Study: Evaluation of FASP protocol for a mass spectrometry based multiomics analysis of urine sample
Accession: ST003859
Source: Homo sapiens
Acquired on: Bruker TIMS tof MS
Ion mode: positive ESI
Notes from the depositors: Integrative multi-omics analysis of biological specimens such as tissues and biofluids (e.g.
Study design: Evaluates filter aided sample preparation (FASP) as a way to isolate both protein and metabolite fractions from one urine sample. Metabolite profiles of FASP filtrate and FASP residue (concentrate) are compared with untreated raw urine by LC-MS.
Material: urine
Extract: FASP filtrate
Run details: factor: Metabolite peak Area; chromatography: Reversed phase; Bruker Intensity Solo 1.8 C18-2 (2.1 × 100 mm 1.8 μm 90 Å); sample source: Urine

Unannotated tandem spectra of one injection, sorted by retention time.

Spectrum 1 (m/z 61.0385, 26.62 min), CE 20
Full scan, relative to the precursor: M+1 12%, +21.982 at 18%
```text
[43.798, 214]
[43.986, 999]
[54.198, 214]
```

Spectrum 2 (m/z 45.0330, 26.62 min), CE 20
```text
[40.655, 999]
```

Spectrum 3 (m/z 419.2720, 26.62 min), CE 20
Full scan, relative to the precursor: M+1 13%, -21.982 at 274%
```text
[82.075, 138]
[98.895, 138]
[134.963, 138]
[155.047, 138]
[195.796, 138]
[219.993, 138]
[233.955, 630]
[246.986, 138]
[310.745, 138]
[312.290, 630]
[326.244, 138]
[343.060, 307]
[349.797, 138]
[366.696, 138]
[416.321, 138]
[419.267, 999]
```

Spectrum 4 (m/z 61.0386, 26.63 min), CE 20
```text
[55.530, 999]
```

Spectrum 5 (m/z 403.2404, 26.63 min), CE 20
```text
[60.089, 72]
[83.008, 72]
[86.038, 72]
[185.055, 72]
[222.797, 218]
[242.832, 193]
[255.064, 72]
[305.311, 72]
[371.400, 72]
[403.241, 999]
```

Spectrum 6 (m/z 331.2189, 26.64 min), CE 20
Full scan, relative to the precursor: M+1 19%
```text
[55.934, 645]
[57.068, 307]
[61.975, 138]
[84.087, 799]
[123.901, 138]
[130.978, 630]
[132.901, 999]
[150.916, 968]
[167.928, 584]
[188.934, 492]
[191.031, 430]
[208.901, 384]
[209.960, 615]
[245.957, 430]
[278.057, 507]
[291.178, 277]
[313.269, 446]
[331.218, 922]
```

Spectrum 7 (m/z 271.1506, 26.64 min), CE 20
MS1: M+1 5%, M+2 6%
```text
[49.943, 209]
[51.022, 999]
[59.048, 813]
[85.936, 209]
[145.053, 209]
[149.893, 209]
[183.138, 953]
[184.083, 209]
[194.941, 488]
[254.249, 906]
[263.849, 209]
```

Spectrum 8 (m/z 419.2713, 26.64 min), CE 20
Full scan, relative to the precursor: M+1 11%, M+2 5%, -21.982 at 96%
```text
[82.986, 99]
[84.968, 99]
[126.115, 99]
[174.936, 99]
[197.153, 99]
[204.872, 99]
[273.894, 99]
[300.831, 395]
[319.803, 99]
[335.944, 99]
[365.412, 99]
[372.446, 99]
[417.476, 99]
[419.268, 999]
```

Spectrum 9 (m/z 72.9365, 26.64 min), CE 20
```text
[40.942, 225]
[41.245, 225]
[44.471, 225]
[45.574, 225]
[51.193, 225]
[55.936, 999]
[59.729, 225]
[61.569, 225]
```

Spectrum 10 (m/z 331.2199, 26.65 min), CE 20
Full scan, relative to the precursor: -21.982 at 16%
```text
[57.000, 375]
[57.069, 500]
[102.987, 102]
[105.039, 102]
[120.951, 760]
[127.052, 443]
[151.926, 397]
[161.907, 431]
[168.925, 443]
[180.916, 272]
[209.942, 885]
[215.199, 102]
[221.221, 102]
[242.952, 965]
[268.130, 102]
[278.145, 102]
[302.729, 102]
[331.218, 999]
```

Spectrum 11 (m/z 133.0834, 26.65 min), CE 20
```text
[44.662, 158]
[48.646, 158]
[53.120, 158]
[60.984, 999]
[65.604, 158]
[82.281, 158]
[91.411, 158]
[100.077, 158]
[100.187, 158]
[118.691, 158]
[119.404, 158]
[119.569, 158]
[123.223, 158]
```

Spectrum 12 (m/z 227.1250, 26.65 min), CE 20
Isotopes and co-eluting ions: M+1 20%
```text
[45.032, 999]
[108.936, 182]
[138.978, 672]
[155.110, 164]
```

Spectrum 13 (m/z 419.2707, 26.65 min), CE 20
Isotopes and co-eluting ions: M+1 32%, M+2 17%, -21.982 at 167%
```text
[63.948, 72]
[99.863, 72]
[234.076, 72]
[262.317, 72]
[328.058, 72]
[372.015, 72]
[419.268, 999]
```

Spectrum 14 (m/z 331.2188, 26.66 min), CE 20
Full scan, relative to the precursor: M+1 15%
```text
[43.057, 258]
[49.917, 61]
[55.934, 231]
[57.072, 313]
[72.936, 258]
[78.950, 61]
[89.944, 61]
[109.937, 61]
[131.983, 109]
[132.901, 170]
[135.878, 61]
[166.929, 61]
[170.931, 61]
[174.033, 184]
[198.927, 170]
[223.128, 61]
[277.076, 109]
[331.219, 999]
```

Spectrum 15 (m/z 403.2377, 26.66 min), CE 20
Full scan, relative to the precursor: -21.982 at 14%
```text
[48.914, 166]
[58.942, 166]
[75.931, 166]
[116.052, 166]
[142.156, 166]
[142.839, 166]
[239.970, 166]
[326.659, 166]
[332.938, 166]
[337.953, 166]
[367.075, 166]
[370.725, 166]
[403.241, 999]
```

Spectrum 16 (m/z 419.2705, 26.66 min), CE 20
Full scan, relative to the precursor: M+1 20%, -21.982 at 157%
```text
[48.073, 75]
[149.019, 425]
[158.198, 108]
[290.125, 75]
[298.905, 241]
[330.934, 283]
[338.201, 75]
[358.869, 183]
[379.394, 75]
[385.267, 75]
[386.412, 75]
[419.271, 999]
```

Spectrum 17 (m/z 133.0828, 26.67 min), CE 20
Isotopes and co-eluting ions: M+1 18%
```text
[42.857, 173]
[45.032, 807]
[54.460, 173]
[58.925, 173]
[78.814, 173]
[79.675, 173]
[87.337, 173]
[113.445, 173]
[117.968, 999]
[126.647, 173]
[127.425, 173]
```

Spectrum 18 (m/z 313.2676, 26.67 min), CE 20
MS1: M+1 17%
```text
[42.010, 644]
[48.941, 200]
[71.887, 200]
[81.069, 999]
[97.100, 843]
[108.051, 733]
[134.836, 200]
[150.914, 599]
[177.004, 888]
[181.944, 200]
[213.951, 200]
[239.045, 511]
[271.797, 200]
[273.744, 200]
[292.814, 200]
```

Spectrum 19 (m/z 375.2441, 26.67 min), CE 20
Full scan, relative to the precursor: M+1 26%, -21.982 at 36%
```text
[157.060, 169]
[244.198, 30]
[260.185, 30]
[358.814, 30]
[375.244, 999]
```

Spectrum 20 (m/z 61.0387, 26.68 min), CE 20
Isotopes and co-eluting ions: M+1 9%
```text
[46.701, 999]
[47.348, 999]
[55.452, 999]
[55.579, 999]
[56.140, 999]
```

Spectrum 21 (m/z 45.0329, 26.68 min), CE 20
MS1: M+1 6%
```text
[43.212, 999]
```

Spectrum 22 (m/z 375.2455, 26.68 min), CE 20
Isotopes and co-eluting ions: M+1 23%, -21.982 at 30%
```text
[101.871, 47]
[143.076, 47]
[160.974, 47]
[207.164, 47]
[218.918, 183]
[256.160, 47]
[272.933, 167]
[316.249, 167]
[328.405, 47]
[343.803, 47]
[367.410, 47]
[369.926, 47]
[375.245, 999]
```

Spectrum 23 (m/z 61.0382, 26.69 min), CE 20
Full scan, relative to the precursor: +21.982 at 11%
```text
[58.261, 999]
```

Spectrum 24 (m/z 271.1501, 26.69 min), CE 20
```text
[58.064, 999]
[70.094, 164]
[160.910, 944]
[231.876, 164]
[259.051, 164]
```

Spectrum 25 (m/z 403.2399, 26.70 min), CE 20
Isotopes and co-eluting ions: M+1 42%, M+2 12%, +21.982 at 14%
```text
[55.054, 373]
[86.988, 99]
[149.097, 99]
[163.072, 702]
[170.054, 99]
[181.110, 99]
[231.892, 494]
[275.079, 461]
[334.011, 99]
[403.239, 999]
```

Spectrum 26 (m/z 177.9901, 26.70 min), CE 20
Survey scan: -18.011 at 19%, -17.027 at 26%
```text
[48.015, 281]
[58.942, 999]
[91.974, 281]
[122.168, 281]
[162.257, 281]
```

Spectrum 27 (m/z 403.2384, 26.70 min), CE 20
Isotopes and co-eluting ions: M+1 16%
```text
[137.060, 95]
[144.040, 95]
[168.042, 95]
[203.758, 95]
[209.756, 95]
[224.280, 95]
[279.789, 95]
[286.214, 95]
[289.697, 95]
[295.910, 95]
[345.194, 379]
[379.982, 95]
[403.239, 999]
```

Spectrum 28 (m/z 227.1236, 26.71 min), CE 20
```text
[53.036, 999]
[56.964, 230]
[61.041, 876]
[120.151, 138]
[191.227, 138]
[211.146, 138]
```

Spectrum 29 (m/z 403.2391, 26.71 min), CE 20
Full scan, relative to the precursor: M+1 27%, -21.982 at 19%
```text
[61.039, 434]
[73.084, 78]
[76.045, 78]
[86.026, 78]
[86.084, 78]
[95.069, 78]
[147.973, 521]
[284.141, 78]
[338.108, 295]
[370.822, 78]
[382.240, 78]
[403.239, 999]
```

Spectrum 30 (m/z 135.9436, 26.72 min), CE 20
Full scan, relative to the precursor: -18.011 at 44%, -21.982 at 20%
```text
[51.022, 999]
[53.230, 237]
[91.330, 237]
[99.233, 237]
[99.442, 237]
[102.529, 237]
[105.387, 237]
[119.579, 237]
```

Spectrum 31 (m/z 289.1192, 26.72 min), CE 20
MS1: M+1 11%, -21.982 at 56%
```text
[72.079, 999]
[73.976, 134]
[137.123, 134]
[139.964, 537]
[168.877, 283]
[190.836, 134]
[245.958, 567]
[247.241, 134]
[272.020, 134]
```

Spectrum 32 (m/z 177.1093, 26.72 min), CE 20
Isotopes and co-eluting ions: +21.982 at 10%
```text
[42.964, 999]
[43.493, 999]
[55.802, 999]
[60.871, 999]
[72.387, 999]
[109.318, 999]
[111.236, 999]
```

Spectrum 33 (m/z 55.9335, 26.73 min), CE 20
```text
[41.615, 230]
[53.063, 230]
[55.933, 999]
```

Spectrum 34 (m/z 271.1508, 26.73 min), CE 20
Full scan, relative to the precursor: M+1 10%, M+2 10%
```text
[54.081, 99]
[57.069, 582]
[70.980, 99]
[103.090, 99]
[108.037, 99]
[139.905, 99]
[146.937, 99]
[169.917, 99]
[173.990, 99]
[174.901, 680]
[204.942, 626]
[207.033, 99]
[212.996, 505]
[254.244, 999]
```

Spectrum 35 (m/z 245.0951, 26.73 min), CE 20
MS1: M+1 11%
```text
[59.067, 444]
[71.084, 999]
[72.102, 111]
[84.922, 111]
[105.067, 370]
[115.062, 111]
[127.020, 579]
[227.109, 123]
[231.115, 395]
[245.098, 555]
```

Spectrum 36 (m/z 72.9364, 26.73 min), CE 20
```text
[52.743, 114]
[55.935, 999]
[56.546, 114]
```

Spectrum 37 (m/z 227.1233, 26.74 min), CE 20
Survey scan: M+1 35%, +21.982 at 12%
```text
[46.914, 195]
[53.039, 999]
[100.075, 803]
[137.046, 195]
[144.059, 195]
[151.854, 195]
[164.084, 195]
[167.875, 195]
[178.997, 195]
```

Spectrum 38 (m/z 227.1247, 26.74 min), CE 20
```text
[52.031, 877]
[52.928, 184]
[57.011, 184]
[84.864, 184]
[97.100, 428]
[128.061, 449]
[136.929, 999]
[137.112, 184]
[144.976, 877]
[181.178, 184]
[213.069, 184]
```

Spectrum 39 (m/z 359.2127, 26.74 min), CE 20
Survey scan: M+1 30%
```text
[91.909, 93]
[96.991, 93]
[123.897, 93]
[175.907, 639]
[176.008, 144]
[186.237, 93]
[209.105, 93]
[215.910, 93]
[243.168, 103]
[286.121, 93]
[331.826, 93]
[359.210, 999]
```

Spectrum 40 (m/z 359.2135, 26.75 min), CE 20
```text
[85.000, 184]
[85.101, 999]
[127.036, 224]
[165.070, 408]
[224.014, 918]
[239.977, 673]
[254.894, 184]
[261.073, 184]
[265.975, 612]
[268.964, 958]
[269.826, 184]
[274.743, 184]
[337.190, 184]
[340.271, 693]
[359.212, 918]
```

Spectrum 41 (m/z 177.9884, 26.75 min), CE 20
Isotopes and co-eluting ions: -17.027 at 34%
```text
[41.996, 999]
[86.225, 999]
[109.927, 999]
[162.842, 999]
```

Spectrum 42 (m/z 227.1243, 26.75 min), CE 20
```text
[62.005, 999]
[98.034, 999]
[103.016, 999]
[104.020, 999]
[110.875, 999]
```

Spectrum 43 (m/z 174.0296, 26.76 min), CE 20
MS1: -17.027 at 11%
```text
[65.003, 170]
[71.952, 829]
[87.102, 170]
[101.019, 999]
[120.080, 905]
```

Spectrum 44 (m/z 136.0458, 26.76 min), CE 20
```text
[49.215, 999]
[50.177, 999]
[51.953, 999]
[58.271, 999]
[82.346, 999]
[97.549, 999]
[102.414, 999]
[122.472, 999]
```

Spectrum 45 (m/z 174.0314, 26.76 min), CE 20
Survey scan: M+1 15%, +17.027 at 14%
```text
[46.350, 999]
[48.420, 999]
[81.652, 999]
[116.343, 999]
[133.821, 999]
[169.115, 999]
```

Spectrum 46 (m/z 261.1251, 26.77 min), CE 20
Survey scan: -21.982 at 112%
```text
[44.992, 166]
[55.934, 759]
[61.081, 166]
[63.049, 166]
[74.100, 166]
[101.108, 166]
[121.124, 166]
[134.836, 166]
[149.009, 999]
[158.022, 888]
[220.007, 166]
[229.734, 166]
[233.072, 166]
[247.308, 166]
[261.121, 796]
```

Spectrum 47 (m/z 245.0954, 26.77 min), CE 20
```text
[42.495, 250]
[43.054, 943]
[46.746, 250]
[47.296, 250]
[57.068, 999]
[57.277, 250]
[57.420, 250]
[58.182, 250]
[60.587, 250]
[71.085, 943]
[73.547, 250]
[86.411, 250]
[89.846, 250]
[92.838, 250]
[99.496, 250]
[109.677, 250]
[138.390, 250]
[150.679, 250]
```

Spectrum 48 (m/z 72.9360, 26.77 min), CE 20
```text
[42.686, 140]
[50.973, 140]
[54.702, 156]
[55.934, 999]
[60.362, 140]
[71.185, 140]
```

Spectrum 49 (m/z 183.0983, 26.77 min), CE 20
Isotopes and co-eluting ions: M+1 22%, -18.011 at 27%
```text
[62.002, 999]
[118.982, 999]
[159.955, 999]
[161.066, 999]
```

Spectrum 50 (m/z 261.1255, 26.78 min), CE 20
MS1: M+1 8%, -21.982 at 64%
```text
[55.934, 500]
[70.956, 770]
[91.935, 187]
[144.057, 250]
[243.068, 999]
[246.039, 187]
```

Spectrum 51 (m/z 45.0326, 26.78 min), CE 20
```text
[42.438, 999]
```

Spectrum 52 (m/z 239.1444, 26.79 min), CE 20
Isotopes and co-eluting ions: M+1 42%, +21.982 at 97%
```text
[45.033, 999]
[46.036, 490]
[75.031, 176]
[90.961, 176]
[127.157, 176]
[140.009, 176]
[147.979, 725]
[150.078, 176]
[156.873, 176]
[177.938, 803]
[177.991, 725]
[228.884, 176]
```

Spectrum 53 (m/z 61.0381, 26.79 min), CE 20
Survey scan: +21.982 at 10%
```text
[41.153, 166]
[43.983, 999]
[55.397, 166]
```

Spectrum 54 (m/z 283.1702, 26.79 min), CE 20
```text
[41.038, 259]
[42.242, 46]
[45.033, 999]
[46.238, 51]
[53.000, 177]
[67.642, 46]
[72.282, 46]
[79.768, 46]
[93.194, 46]
[116.601, 46]
[129.157, 46]
[129.901, 46]
[150.186, 46]
[153.365, 46]
[158.907, 122]
[179.354, 46]
[244.741, 46]
[255.280, 46]
```

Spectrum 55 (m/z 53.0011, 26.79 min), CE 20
```text
[41.745, 99]
[41.850, 99]
[53.002, 999]
```

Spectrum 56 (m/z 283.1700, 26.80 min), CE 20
```text
[41.038, 858]
[43.053, 999]
[48.541, 75]
[57.070, 416]
[58.065, 325]
[60.820, 75]
[69.045, 75]
[82.268, 75]
[105.547, 75]
[107.515, 75]
[115.439, 75]
[131.769, 75]
[164.971, 75]
[174.272, 75]
[180.886, 258]
[190.970, 75]
[196.007, 75]
[236.984, 266]
```

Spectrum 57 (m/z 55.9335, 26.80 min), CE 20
```text
[42.227, 61]
[46.016, 61]
[53.672, 61]
[55.933, 999]
```

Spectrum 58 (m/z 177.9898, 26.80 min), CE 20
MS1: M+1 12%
```text
[55.935, 999]
[56.964, 246]
[93.924, 130]
[96.992, 130]
[97.007, 782]
[101.934, 130]
[131.176, 130]
[134.971, 652]
[159.099, 579]
[173.194, 130]
```

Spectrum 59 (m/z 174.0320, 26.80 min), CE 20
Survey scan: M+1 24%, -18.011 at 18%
```text
[42.781, 999]
[72.619, 999]
[85.235, 999]
[106.280, 999]
[113.104, 999]
```

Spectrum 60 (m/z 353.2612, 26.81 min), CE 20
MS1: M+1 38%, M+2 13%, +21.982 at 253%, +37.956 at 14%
```text
[57.080, 827]
[61.068, 155]
[71.087, 999]
[112.017, 155]
[166.915, 155]
[183.214, 155]
[221.068, 896]
[230.915, 155]
[246.976, 740]
```

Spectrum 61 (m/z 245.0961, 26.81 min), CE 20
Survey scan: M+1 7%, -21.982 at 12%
```text
[41.042, 761]
[41.962, 214]
[42.013, 238]
[51.939, 999]
[53.071, 214]
[73.108, 214]
[180.903, 214]
[189.122, 951]
[224.054, 214]
[239.286, 214]
```

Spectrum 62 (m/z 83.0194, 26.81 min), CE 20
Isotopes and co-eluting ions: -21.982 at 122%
```text
[50.157, 999]
[71.461, 999]
[78.602, 999]
```

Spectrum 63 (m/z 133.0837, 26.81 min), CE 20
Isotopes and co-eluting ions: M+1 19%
```text
[41.170, 200]
[45.034, 999]
[51.204, 200]
[51.373, 200]
[57.152, 200]
[63.279, 200]
[64.114, 200]
[67.932, 200]
[89.858, 200]
```

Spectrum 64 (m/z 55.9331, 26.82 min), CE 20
```text
[55.933, 999]
```

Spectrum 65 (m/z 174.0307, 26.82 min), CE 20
```text
[43.018, 999]
[43.051, 134]
[43.707, 134]
[54.198, 134]
[74.854, 134]
[104.988, 134]
[112.523, 134]
[116.523, 134]
```

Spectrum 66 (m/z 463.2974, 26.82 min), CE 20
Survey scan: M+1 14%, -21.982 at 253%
```text
[122.850, 118]
[125.100, 118]
[190.224, 118]
[211.092, 118]
[217.274, 118]
[247.201, 118]
[273.910, 118]
[370.456, 118]
[391.197, 118]
[395.377, 118]
[401.451, 118]
[463.297, 999]
```

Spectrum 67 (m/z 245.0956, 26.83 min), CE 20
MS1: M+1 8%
```text
[41.038, 999]
[44.058, 342]
[71.083, 628]
[93.880, 86]
[96.991, 86]
[121.107, 86]
[133.845, 86]
[149.927, 304]
[166.833, 86]
[190.207, 86]
[190.903, 86]
[232.278, 86]
[239.034, 86]
[245.094, 533]
```

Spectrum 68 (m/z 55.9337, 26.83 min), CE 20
```text
[46.018, 58]
[46.119, 58]
[48.226, 58]
[51.159, 58]
[55.934, 999]
```

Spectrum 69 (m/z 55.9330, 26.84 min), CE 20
```text
[40.016, 300]
[42.504, 300]
[48.777, 300]
[55.934, 999]
```

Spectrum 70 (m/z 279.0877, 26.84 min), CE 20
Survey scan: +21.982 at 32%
```text
[43.053, 999]
[44.060, 616]
[94.057, 91]
[100.967, 434]
[104.967, 444]
[112.900, 91]
[117.933, 515]
[118.941, 192]
[135.941, 383]
[144.954, 161]
[153.955, 353]
[159.957, 555]
[165.992, 262]
[176.023, 242]
[177.028, 293]
[178.973, 363]
[186.945, 585]
[211.848, 101]
```

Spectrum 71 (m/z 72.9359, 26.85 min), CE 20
```text
[44.685, 195]
[55.933, 999]
[68.046, 195]
[72.934, 217]
```

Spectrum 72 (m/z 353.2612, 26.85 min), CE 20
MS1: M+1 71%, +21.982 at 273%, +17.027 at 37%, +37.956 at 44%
```text
[45.031, 999]
[46.066, 836]
[73.978, 164]
[121.062, 908]
[148.082, 618]
[166.977, 690]
[167.110, 164]
[208.914, 745]
[274.800, 164]
[351.327, 164]
```

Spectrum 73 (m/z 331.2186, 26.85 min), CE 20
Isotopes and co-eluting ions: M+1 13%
```text
[41.038, 375]
[93.944, 59]
[103.054, 270]
[138.960, 309]
[150.911, 361]
[156.902, 59]
[163.974, 368]
[173.940, 355]
[177.059, 59]
[185.997, 230]
[199.828, 59]
[241.949, 263]
[262.100, 59]
[319.674, 59]
[331.220, 999]
```

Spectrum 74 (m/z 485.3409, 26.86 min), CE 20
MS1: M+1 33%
```text
[45.032, 848]
[74.944, 170]
[144.831, 170]
[147.076, 245]
[167.940, 170]
[200.920, 999]
[217.849, 170]
[228.157, 170]
[271.154, 716]
[279.009, 170]
[305.097, 170]
[311.871, 659]
[336.406, 170]
[353.942, 773]
[360.200, 415]
[360.985, 170]
[405.166, 170]
[485.345, 659]
```
